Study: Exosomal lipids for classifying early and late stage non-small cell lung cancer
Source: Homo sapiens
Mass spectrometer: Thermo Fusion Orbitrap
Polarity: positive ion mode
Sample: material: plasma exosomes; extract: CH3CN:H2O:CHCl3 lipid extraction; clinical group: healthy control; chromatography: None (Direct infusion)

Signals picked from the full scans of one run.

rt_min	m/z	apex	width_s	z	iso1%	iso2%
1.00	590.426	9.0e5	87	1	33	-
1.00	546.400	7.3e5	87	1	36	-
1.00	353.136	6.7e5	44	1	19	-
1.00	503.324	4.8e5	22	-	-	-
1.00	458.348	4.6e5	49	1	26	-
1.00	808.584	4.0e5	22	-	-	-
1.00	427.378	2.4e5	44	-	-	-
1.00	384.217	2.0e5	44	-	-	-
1.00	335.165	1.9e5	210	-	-	-
1.00	815.698	1.4e5	22	-	-	-
1.00	402.228	1.4e5	54	-	-	-
1.00	554.551	1.3e5	32	-	-	-
1.00	594.494	1.1e5	27	-	-	-
1.09	548.504	1.1e6	183	1	36	-
1.09	634.453	8.3e5	87	1	37	-
1.09	678.479	7.4e5	92	1	39	-
1.09	722.505	7.1e5	54	1	40	-
1.09	502.374	6.5e5	60	1	27	-
1.09	419.316	3.6e5	173	1	27	-
1.09	389.257	3.1e5	27	-	-	-
1.09	344.226	2.9e5	157	-	-	-
1.09	810.557	2.7e5	60	-	-	-
1.09	358.241	2.3e5	140	-	-	-
1.09	349.180	2.0e5	91	-	-	-
1.09	371.146	2.0e5	54	-	-	-
1.09	414.321	1.9e5	44	-	-	-
1.09	444.405	1.6e5	70	-	-	-
1.09	854.584	1.5e5	81	-	-	-
1.09	526.519	1.3e5	38	-	-	-
1.09	372.257	1.3e5	27	-	-	-
1.09	550.468	1.1e5	38	-	-	-
1.09	569.433	1.1e5	38	-	-	-
1.09	399.251	1.0e5	33	-	-	-
1.09	564.447	1.0e5	32	-	-	-
1.09	482.530	1.0e5	22	-	-	-
1.09	665.272	8.1e4	33	-	-	-
1.18	391.284	5.4e5	232	-	-	-
1.18	766.531	4.5e5	92	1	53	-
1.18	647.459	1.9e5	108	-	-	-
1.18	357.147	1.3e5	65	-	-	-
1.18	371.163	1.0e5	65	-	-	-
1.18	441.298	9.3e4	27	-	-	-
1.18	265.156	9.2e4	27	-	-	-
1.18	683.283	9.2e4	38	-	-	-
1.18	566.570	8.8e4	27	-	-	-
1.18	698.541	8.7e4	32	-	-	-
1.27	503.325	6.0e5	48	-	-	-
1.27	836.616	1.2e5	70	-	-	-
1.27	689.563	1.1e5	32	-	-	-
1.27	1054.297	9.9e4	38	-	-	-
1.27	586.378	8.9e4	43	-	-	-
1.27	640.833	8.1e4	43	-	-	-
1.27	441.362	8.0e4	38	-	-	-
1.36	381.298	1.2e5	65	-	-	-
1.36	811.561	1.1e5	70	-	-	-
1.36	529.385	1.1e5	59	-	-	-
1.36	553.459	7.8e4	38	-	-	-
1.45	301.205	1.7e5	54	-	-	-
1.45	739.650	9.5e4	43	-	-	-
1.54	312.326	1.0e5	43	-	-	-
1.54	356.069	9.7e4	76	-	-	-
1.54	586.438	8.8e4	43	-	-	-
1.54	250.178	8.1e4	43	-	-	-
1.63	876.801	3.1e5	65	-	-	-
1.63	789.619	2.7e5	65	-	-	-
1.63	504.858	1.6e5	113	-	-	-
1.63	572.845	1.5e5	113	-	-	-
1.63	1342.927	1.3e5	97	-	-	-
1.63	556.860	1.2e5	54	-	-	-
1.63	757.557	1.1e5	108	-	-	-
1.63	436.870	1.1e5	43	-	-	-
1.63	770.851	1.0e5	38	-	-	-
1.63	488.872	9.1e4	54	-	-	-
1.72	388.128	2.6e5	226	-	-	-
1.72	702.863	2.0e5	113	-	-	-
1.72	786.592	1.9e5	215	-	-	-
1.72	538.431	1.1e5	65	-	-	-
1.81	634.876	3.9e5	226	-	-	-
1.81	173.448	2.7e5	59	-	-	-
1.81	742.574	1.4e5	65	-	-	-
1.81	326.217	9.0e4	43	-	-	-
1.90	355.070	3.9e5	226	-	-	-
1.90	394.257	1.4e5	91	-	-	-
1.90	1343.930	1.2e5	65	-	-	-
1.90	417.369	1.1e5	48	-	-	-
1.99	371.101	1.3e6	232	-	-	-
1.99	462.147	6.9e5	226	1	33	-
1.99	814.688	2.1e5	221	-	-	-
2.08	687.548	1.1e6	145	1	52	12
2.08	761.588	1.1e6	102	-	-	-
2.08	424.282	7.1e5	113	1	23	-
2.08	389.257	7.0e5	59	-	-	-
2.08	701.410	6.6e5	151	1	47	-
2.08	376.298	5.1e5	140	-	-	-
2.08	704.578	3.2e5	221	-	-	-
2.08	625.299	3.2e5	97	-	-	-
2.08	766.581	3.0e5	54	-	-	-
2.08	246.206	2.9e5	221	-	-	-
2.08	497.343	2.3e5	215	-	-	-
2.08	670.468	2.1e5	215	-	-	-
